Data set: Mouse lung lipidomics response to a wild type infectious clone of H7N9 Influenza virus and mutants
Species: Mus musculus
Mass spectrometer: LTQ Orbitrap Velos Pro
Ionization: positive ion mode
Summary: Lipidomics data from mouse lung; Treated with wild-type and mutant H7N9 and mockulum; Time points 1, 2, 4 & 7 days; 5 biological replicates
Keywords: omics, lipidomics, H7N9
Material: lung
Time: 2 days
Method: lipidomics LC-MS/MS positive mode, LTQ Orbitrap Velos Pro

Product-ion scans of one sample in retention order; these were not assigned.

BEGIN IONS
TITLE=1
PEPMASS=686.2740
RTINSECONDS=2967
95.085 2
100.039 2
104.106 2
118.049 58
119.053 8
124.999 3
126.829 2
149.044 12
167.056 2
184.072 100
185.077 3
221.083 9
223.066 2
225.042 10
239.094 3
264.268 2
281.048 4
285.007 6
287.008 2
299.060 3
301.055 2
315.960 2
341.016 9
342.016 6
343.014 9
355.068 9
356.068 3
357.068 6
359.027 16
360.028 9
361.025 17
431.085 4
462.699 2
503.338 2
562.484 5
565.768 2
END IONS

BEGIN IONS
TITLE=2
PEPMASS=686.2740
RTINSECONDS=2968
184.076 27
207.175 3
221.076 3
297.087 3
313.267 3
340.948 11
342.143 9
343.070 14
355.001 24
356.053 9
357.091 13
371.085 14
403.419 3
429.075 50
430.077 32
431.071 100
431.835 3
447.247 5
449.303 4
491.285 3
502.482 5
550.539 4
551.538 3
553.208 3
562.579 7
587.612 3
588.607 6
609.202 24
623.569 3
626.553 15
627.526 11
628.540 4
636.852 3
667.596 11
668.503 22
669.423 11
END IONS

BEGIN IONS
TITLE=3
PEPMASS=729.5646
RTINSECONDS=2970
183.966 84
545.567 2
546.457 10
588.631 2
669.545 14
670.509 100
671.349 3
711.583 15
END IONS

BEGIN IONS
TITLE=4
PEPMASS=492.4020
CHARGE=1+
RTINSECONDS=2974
112.951 6
139.962 6
148.106 5
149.023 38
184.072 100
262.818 6
300.825 8
327.249 5
336.766 6
END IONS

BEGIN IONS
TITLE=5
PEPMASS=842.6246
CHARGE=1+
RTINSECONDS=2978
184.009 7
476.314 1
478.438 1
655.661 10
656.710 16
657.664 100
658.841 1
659.526 2
701.711 2
742.583 1
743.918 1
744.687 1
756.819 2
782.723 6
783.605 17
784.631 73
798.617 2
800.729 1
804.701 1
807.330 2
808.690 2
824.719 15
825.714 4
END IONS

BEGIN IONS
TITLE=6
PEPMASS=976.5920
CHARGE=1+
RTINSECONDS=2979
251.127 13
409.964 14
421.394 10
477.562 12
478.269 12
522.370 15
532.282 24
559.126 12
592.217 9
604.428 11
622.435 17
623.558 11
626.391 14
631.297 14
635.490 25
652.807 16
702.397 13
730.826 11
732.652 12
740.483 10
748.563 24
754.647 18
780.595 27
790.180 14
806.853 26
846.517 18
848.648 10
874.646 10
913.771 13
917.576 30
918.814 13
932.657 11
933.737 13
944.514 12
958.132 59
958.804 100
END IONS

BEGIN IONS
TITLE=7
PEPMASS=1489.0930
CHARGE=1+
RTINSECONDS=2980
706.638 13
707.619 17
708.634 7
720.706 1
721.618 2
722.685 2
732.605 91
733.546 3
746.643 13
755.670 2
756.666 2
757.803 3
758.659 100
759.504 3
772.760 15
782.659 14
783.614 23
784.711 18
796.614 2
797.723 3
798.766 2
817.856 1
843.723 1
915.742 4
941.664 6
966.722 3
967.801 2
968.718 1
1431.180 7
END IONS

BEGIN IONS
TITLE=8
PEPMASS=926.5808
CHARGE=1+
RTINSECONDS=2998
228.053 11
244.157 20
312.271 10
365.318 12
397.428 16
488.208 13
534.432 21
542.484 22
594.519 10
604.638 12
605.768 37
607.498 17
610.302 11
622.448 24
638.572 12
644.544 16
650.727 16
715.574 18
720.818 27
732.716 31
740.670 13
741.705 12
769.172 32
796.498 25
798.603 16
799.946 12
806.795 18
822.895 18
828.526 23
841.717 16
866.860 24
867.834 36
868.662 39
890.670 28
908.730 100
918.103 35
END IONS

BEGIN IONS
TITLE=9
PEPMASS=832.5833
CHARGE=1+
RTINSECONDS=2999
184.057 100
185.019 1
281.116 1
355.101 6
429.175 1
478.520 1
479.481 1
503.202 1
522.457 2
550.513 2
574.440 1
576.335 1
577.396 1
647.598 12
648.625 5
649.662 2
771.693 6
772.615 34
773.609 16
813.745 4
814.655 11
815.664 1
END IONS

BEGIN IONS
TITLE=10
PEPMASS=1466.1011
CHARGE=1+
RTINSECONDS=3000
732.660 63
733.649 100
734.633 61
735.636 1
746.653 8
747.662 17
748.660 10
818.821 1
915.673 3
916.714 6
917.681 5
1406.234 1
1407.175 6
END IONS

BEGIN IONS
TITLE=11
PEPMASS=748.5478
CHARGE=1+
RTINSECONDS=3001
184.052 31
290.364 1
359.305 2
361.322 24
362.270 2
364.346 2
388.288 100
389.233 2
390.307 8
496.444 2
607.583 4
688.556 3
689.567 3
729.971 1
730.623 27
END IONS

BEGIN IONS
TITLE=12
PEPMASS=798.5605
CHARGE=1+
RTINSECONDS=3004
184.015 84
184.880 2
198.054 2
316.358 1
363.230 1
385.338 10
414.282 31
415.135 1
416.326 1
478.400 7
496.379 3
542.437 3
599.591 4
613.571 6
614.622 3
615.619 3
618.299 1
627.637 1
657.539 7
738.634 10
739.604 17
740.574 47
755.612 2
780.597 100
781.525 2
END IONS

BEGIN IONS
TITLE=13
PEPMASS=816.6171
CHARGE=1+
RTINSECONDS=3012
183.995 11
185.018 2
389.365 2
629.594 3
630.678 6
631.613 49
632.607 1
675.599 100
676.474 2
756.632 2
757.501 3
758.628 77
798.033 4
798.718 7
END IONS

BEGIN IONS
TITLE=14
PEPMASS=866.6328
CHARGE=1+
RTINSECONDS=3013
184.045 8
522.766 2
526.367 4
546.546 3
562.198 5
578.361 5
603.392 3
609.323 2
617.775 3
627.644 4
631.686 5
659.640 2
663.635 2
680.879 4
681.723 100
683.587 3
716.809 4
725.635 16
740.558 2
743.690 3
754.670 2
756.184 4
768.622 5
778.948 3
781.702 13
784.731 2
785.678 4
803.793 4
805.656 3
806.571 11
807.760 9
808.762 36
831.829 5
836.620 2
848.670 12
849.744 7
END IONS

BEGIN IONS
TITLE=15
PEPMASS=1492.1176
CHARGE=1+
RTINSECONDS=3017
732.622 60
733.623 96
734.606 55
735.549 2
746.678 7
747.625 14
748.660 8
758.629 60
759.620 100
760.605 60
761.514 1
772.629 11
773.601 15
774.648 8
817.719 1
818.718 1
844.818 1
883.750 1
915.855 2
916.700 5
917.784 4
941.702 3
942.772 7
943.717 4
1432.262 1
1433.202 11
END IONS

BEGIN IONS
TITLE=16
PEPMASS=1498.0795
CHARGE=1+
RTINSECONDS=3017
695.667 8
722.754 11
726.731 7
732.604 24
734.805 12
740.557 16
746.864 14
747.619 8
748.636 11
749.702 37
750.816 25
754.372 13
758.930 29
763.642 10
764.862 19
765.685 14
766.723 100
767.677 16
781.256 16
781.917 8
782.809 8
793.573 10
808.682 6
835.648 14
852.235 17
967.934 9
1004.310 21
1082.159 18
1122.037 24
1138.564 26
1145.000 15
1315.209 21
1394.182 16
1439.254 30
1451.839 7
1498.088 9
END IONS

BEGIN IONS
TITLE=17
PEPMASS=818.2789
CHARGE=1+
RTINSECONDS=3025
184.036 4
237.047 1
267.004 5
281.025 37
297.063 2
299.008 2
341.021 11
355.080 23
371.083 25
415.054 1
429.113 48
430.027 1
445.117 24
503.098 100
504.022 2
519.135 15
607.626 2
633.657 16
675.721 1
676.606 5
677.609 14
725.157 2
740.021 3
741.199 43
741.871 1
754.634 2
755.270 24
758.608 2
759.630 4
760.658 20
799.756 2
800.636 4
END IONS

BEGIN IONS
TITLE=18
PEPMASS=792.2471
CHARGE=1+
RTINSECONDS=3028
184.053 14
281.029 12
282.012 6
283.015 7
341.069 3
343.063 2
355.091 9
356.048 5
357.085 7
371.106 10
372.096 5
373.105 8
429.087 12
430.107 9
431.128 20
445.115 7
446.153 5
447.145 12
503.148 18
504.169 18
505.146 49
519.186 3
520.189 3
521.163 8
606.629 3
607.638 11
649.642 8
650.618 56
651.575 100
652.305 4
727.234 3
741.537 3
743.104 73
757.200 32
773.601 5
774.608 5
END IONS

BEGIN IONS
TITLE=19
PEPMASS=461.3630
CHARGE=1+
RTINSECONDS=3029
85.094 29
112.975 5
141.077 61
149.037 10
155.077 48
155.874 1
166.993 2
287.995 4
289.111 100
289.831 2
301.784 4
303.128 71
304.070 1
307.185 33
308.030 1
321.230 28
321.930 1
384.300 1
398.329 1
401.283 1
405.290 3
443.361 13
444.456 2
END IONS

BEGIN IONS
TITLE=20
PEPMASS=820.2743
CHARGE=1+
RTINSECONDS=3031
184.043 19
281.100 48
282.056 22
283.033 24
299.096 5
313.086 5
341.089 10
343.051 14
355.104 21
356.146 9
357.113 21
371.057 17
372.076 12
373.119 27
429.109 40
430.061 12
431.132 62
431.876 5
445.166 24
446.125 24
447.089 30
503.163 40
504.160 55
505.110 100
505.902 6
519.178 12
520.187 7
521.156 25
679.371 9
742.391 19
743.243 62
756.607 10
757.230 53
761.573 18
776.688 5
780.740 7
END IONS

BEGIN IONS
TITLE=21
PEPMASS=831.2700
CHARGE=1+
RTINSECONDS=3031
184.167 1
647.596 16
648.576 8
771.575 100
772.573 43
773.545 1
END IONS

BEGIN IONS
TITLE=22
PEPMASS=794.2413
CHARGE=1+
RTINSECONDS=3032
152.956 3
168.108 3
170.017 3
182.878 3
184.072 100
185.076 9
197.898 3
237.078 12
239.074 7
283.050 4
285.006 4
301.053 6
323.050 3
336.017 4
348.229 3
357.066 12
358.065 5
359.029 4
359.714 3
361.025 6
416.250 3
635.233 3
749.912 4
772.912 3
END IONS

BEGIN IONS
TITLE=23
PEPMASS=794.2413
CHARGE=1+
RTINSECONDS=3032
184.080 7
281.003 9
282.000 10
283.045 15
284.169 5
357.124 11
358.180 6
372.239 6
373.123 11
374.194 5
375.177 4
429.281 6
430.158 6
431.179 24
432.164 9
433.108 11
446.242 4
447.166 14
448.112 5
449.157 9
504.181 10
505.224 37
506.160 30
507.142 47
521.310 7
523.203 6
625.620 4
650.672 5
652.596 29
653.683 23
729.204 4
743.192 7
744.544 27
745.235 100
759.263 53
776.321 6
END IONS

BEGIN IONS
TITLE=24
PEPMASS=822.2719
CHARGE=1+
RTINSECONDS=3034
184.083 62
184.882 9
267.100 8
281.144 15
282.353 15
283.133 34
284.067 9
342.088 8
356.173 9
357.118 16
371.261 8
372.129 14
373.146 23
429.133 10
431.167 37
432.172 24
433.180 19
447.171 24
504.315 11
505.217 62
506.197 41
507.185 64
519.459 8
521.187 13
523.275 9
605.612 10
728.455 7
745.134 100
758.515 16
759.332 40
762.561 51
763.601 12
764.698 10
790.733 7
803.623 12
804.549 40
END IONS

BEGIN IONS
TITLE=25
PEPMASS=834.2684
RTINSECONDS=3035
184.005 100
185.039 8
208.095 1
222.079 2
355.209 2
357.092 1
389.480 2
429.232 1
430.098 1
446.301 2
528.411 1
550.515 1
572.478 2
628.501 1
648.592 2
649.689 43
650.468 4
684.784 1
716.455 1
747.523 9
773.583 6
774.579 19
775.646 7
780.741 1
797.587 3
815.118 2
816.411 17
817.424 3
825.134 1
END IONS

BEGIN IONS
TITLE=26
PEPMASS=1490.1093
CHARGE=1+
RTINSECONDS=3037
732.577 91
733.211 3
746.593 14
758.620 100
759.241 5
772.604 14
843.811 1
915.740 5
941.759 6
1431.149 7
END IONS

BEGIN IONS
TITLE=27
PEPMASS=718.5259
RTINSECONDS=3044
184.026 10
185.005 1
549.599 5
575.585 10
576.639 14
577.578 100
578.408 2
700.629 2
END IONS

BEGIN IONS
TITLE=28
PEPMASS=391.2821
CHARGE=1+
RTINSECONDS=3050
113.104 31
148.944 82
166.926 19
233.019 1
261.008 18
279.124 100
346.144 1
355.354 2
373.356 7
END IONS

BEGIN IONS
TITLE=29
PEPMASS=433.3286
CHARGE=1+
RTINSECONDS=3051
98.984 100
100.988 1
109.100 1
149.023 36
208.952 10
210.949 12
239.000 1
END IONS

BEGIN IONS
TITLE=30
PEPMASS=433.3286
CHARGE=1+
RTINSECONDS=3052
85.106 27
99.123 15
127.072 54
141.067 63
148.966 17
167.116 2
208.937 2
210.970 5
239.072 2
275.073 100
289.130 87
293.211 26
307.282 23
311.313 1
319.079 6
320.950 49
322.013 2
322.938 34
323.803 3
343.286 1
344.115 1
345.046 3
359.208 1
370.350 3
373.282 2
375.294 3
377.168 1
388.397 2
389.306 1
414.435 1
415.354 12
416.304 6
END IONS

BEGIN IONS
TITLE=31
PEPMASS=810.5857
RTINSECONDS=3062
184.029 100
185.018 19
186.035 4
528.320 1
625.696 1
750.600 1
751.651 3
END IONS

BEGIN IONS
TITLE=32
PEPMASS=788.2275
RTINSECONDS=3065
184.013 22
184.986 6
185.978 4
355.010 5
371.050 7
429.042 2
445.114 3
603.595 36
625.627 1
646.609 3
647.582 100
648.547 1
665.576 7
728.506 2
729.608 2
744.692 4
745.520 93
746.371 5
769.771 2
770.581 4
END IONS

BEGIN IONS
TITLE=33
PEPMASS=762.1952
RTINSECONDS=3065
184.049 100
185.047 37
186.056 28
187.037 4
267.051 1
341.104 1
355.105 7
356.177 3
357.085 6
371.129 8
372.151 5
373.113 7
429.202 3
430.146 2
431.152 3
445.186 3
446.197 2
447.268 5
498.537 1
505.428 1
621.598 26
639.685 1
719.552 26
720.388 1
743.932 1
744.716 2
END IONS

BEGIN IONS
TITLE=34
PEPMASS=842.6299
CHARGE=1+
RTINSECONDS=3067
184.000 6
305.799 1
478.483 1
502.398 2
586.285 2
655.675 10
656.628 13
657.623 100
658.452 3
659.501 1
701.598 20
744.715 1
782.580 5
783.675 11
784.644 25
824.026 2
824.734 6
825.752 2
END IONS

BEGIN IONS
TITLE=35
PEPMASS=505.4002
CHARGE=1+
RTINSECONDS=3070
123.105 4
151.135 4
154.094 4
155.056 6
194.980 4
221.227 4
281.063 6
282.163 4
283.068 16
311.182 5
365.428 4
368.217 7
375.394 5
379.359 4
401.301 7
406.432 7
415.186 4
417.247 11
423.943 7
429.387 4
431.454 5
442.298 7
445.390 13
446.260 8
447.291 17
459.385 13
460.316 52
463.462 9
469.453 7
477.315 6
486.462 8
487.444 100
488.343 27
489.157 4
497.091 17
505.404 40
END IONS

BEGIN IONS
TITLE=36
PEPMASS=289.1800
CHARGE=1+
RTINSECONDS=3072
89.080 7
97.128 5
106.131 28
107.146 23
111.118 6
125.020 2
139.108 5
144.956 3
149.091 6
159.128 3
161.096 7
165.083 8
181.145 2
184.131 5
187.140 7
191.189 6
195.146 8
201.103 8
205.185 4
217.243 4
225.010 10
226.049 9
227.202 18
229.287 12
230.097 5
231.164 4
232.821 5
243.268 9
244.239 17
247.198 26
253.197 14
254.246 3
261.101 5
271.241 100
272.174 44
273.116 4
END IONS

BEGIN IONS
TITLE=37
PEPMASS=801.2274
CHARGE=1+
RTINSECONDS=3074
184.011 100
185.100 6
382.172 12
387.345 7
414.275 28
415.355 10
416.390 4
476.408 3
502.354 6
518.242 7
601.781 4
602.640 6
615.618 5
616.646 5
617.696 6
618.669 5
629.698 12
630.708 8
633.686 4
652.926 3
659.581 34
660.668 30
673.716 6
677.851 7
678.551 10
740.957 3
741.695 33
742.632 48
743.583 32
755.832 4
757.605 21
758.537 13
759.814 3
765.650 4
782.661 71
783.636 47
END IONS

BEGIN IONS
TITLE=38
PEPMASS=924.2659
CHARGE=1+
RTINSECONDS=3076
267.043 4
281.060 1
295.135 1
325.068 1
341.117 11
341.825 2
355.111 26
355.960 4
363.011 1
371.130 25
429.151 62
445.278 5
503.177 4
504.256 2
519.148 4
526.523 1
540.514 4
577.348 1
610.629 2
651.434 4
664.664 3
739.696 2
756.552 2
780.615 3
837.697 3
887.600 9
889.184 100
893.100 6
905.624 3
906.798 1
END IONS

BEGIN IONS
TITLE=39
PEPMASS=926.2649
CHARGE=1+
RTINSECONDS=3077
209.005 2
220.980 3
231.166 3
254.888 2
264.256 3
267.073 4
267.991 2
281.065 10
282.059 3
301.022 5
341.157 5
342.091 2
355.105 16
357.137 15
371.263 2
429.220 18
430.122 10
431.151 12
446.129 8
503.255 7
505.057 4
520.330 3
597.514 3
639.194 5
651.382 3
721.680 5
780.590 8
801.608 3
806.800 6
867.718 3
875.166 4
889.490 15
891.032 100
891.697 8
907.962 3
908.675 15
END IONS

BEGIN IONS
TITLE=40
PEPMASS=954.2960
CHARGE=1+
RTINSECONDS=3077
207.061 8
267.128 20
281.107 31
282.268 9
283.126 18
297.167 9
325.027 12
328.258 7
341.046 7
342.092 8
355.056 57
356.170 44
357.028 22
358.982 7
370.167 8
371.237 12
372.139 15
373.161 21
429.105 83
430.179 88
431.172 100
445.316 17
504.269 12
505.097 7
520.993 20
578.279 16
585.458 7
634.573 14
651.169 18
652.235 16
653.372 12
792.683 15
816.540 6
875.437 7
890.082 13
891.124 72
END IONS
